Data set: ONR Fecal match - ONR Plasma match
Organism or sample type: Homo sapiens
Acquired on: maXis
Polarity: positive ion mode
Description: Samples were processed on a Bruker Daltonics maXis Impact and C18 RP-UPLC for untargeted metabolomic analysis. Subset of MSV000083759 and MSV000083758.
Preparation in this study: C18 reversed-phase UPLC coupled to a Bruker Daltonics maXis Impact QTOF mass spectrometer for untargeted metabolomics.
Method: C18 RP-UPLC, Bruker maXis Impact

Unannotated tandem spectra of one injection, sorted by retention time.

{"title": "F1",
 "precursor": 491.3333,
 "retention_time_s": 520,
 "mz_array": [95.086,109.100,133.100,175.146,209.114,211.096,375.251,488.347,489.320,491.333],
 "intensity_array": [10,6,5,5,5,11,7,7,41,100]}

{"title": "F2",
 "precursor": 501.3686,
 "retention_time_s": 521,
 "mz_array": [123.043,201.149,227.126,311.258,413.374,483.348,498.369,499.297,499.340,501.372],
 "intensity_array": [3,3,5,6,3,5,4,5,21,100]}

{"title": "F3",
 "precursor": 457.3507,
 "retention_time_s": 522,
 "mz_array": [95.087,109.102,133.101,137.057,161.131,179.069,179.108,201.126,455.267,457.351],
 "intensity_array": [4,5,4,4,4,3,3,3,3,100]}

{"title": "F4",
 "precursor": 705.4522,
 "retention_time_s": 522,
 "mz_array": [227.132,245.142,361.231,487.304,579.311,702.382,702.458,703.440,703.462,705.453],
 "intensity_array": [9,6,7,6,8,9,26,80,75,100]}

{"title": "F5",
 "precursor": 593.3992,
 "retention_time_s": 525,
 "mz_array": [123.116,163.114,183.134,295.153,317.172,318.175,590.376,590.419,591.391,593.401],
 "intensity_array": [5,6,6,7,7,6,13,14,100,62]}

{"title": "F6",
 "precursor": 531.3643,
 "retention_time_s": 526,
 "mz_array": [119.086,155.108,233.115,313.272,319.227,321.241,322.245,529.342,529.664,531.365],
 "intensity_array": [15,6,67,10,6,50,14,68,16,100]}

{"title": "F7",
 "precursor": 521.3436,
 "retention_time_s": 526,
 "mz_array": [81.067,109.101,145.102,163.073,249.144,407.258,518.315,518.358,519.366,521.347],
 "intensity_array": [6,6,7,8,6,6,7,15,82,100]}

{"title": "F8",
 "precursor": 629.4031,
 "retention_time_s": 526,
 "mz_array": [155.105,317.166,331.153,333.169,435.245,447.317,580.352,626.410,627.396,629.402],
 "intensity_array": [9,9,16,34,8,8,9,11,30,100]}

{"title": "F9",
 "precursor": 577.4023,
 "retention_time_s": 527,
 "mz_array": [233.117,249.112,262.996,263.162,291.194,339.253,558.681,574.378,575.391,577.403],
 "intensity_array": [6,6,7,18,8,10,7,18,73,100]}

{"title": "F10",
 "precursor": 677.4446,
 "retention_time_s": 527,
 "mz_array": [81.070,147.115,227.130,321.204,321.240,377.232,391.214,561.340,674.430,675.442],
 "intensity_array": [6,6,7,6,6,7,7,6,22,100]}

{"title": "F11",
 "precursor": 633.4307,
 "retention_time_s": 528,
 "mz_array": [151.114,187.113,191.109,249.187,333.168,334.169,473.320,630.403,631.415,633.432],
 "intensity_array": [4,4,5,4,14,4,5,21,90,100]}

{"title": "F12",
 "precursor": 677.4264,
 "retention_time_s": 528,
 "mz_array": [111.081,123.042,125.095,137.100,223.130,291.195,433.252,561.339,674.427,675.438],
 "intensity_array": [8,10,7,6,7,8,6,6,23,100]}
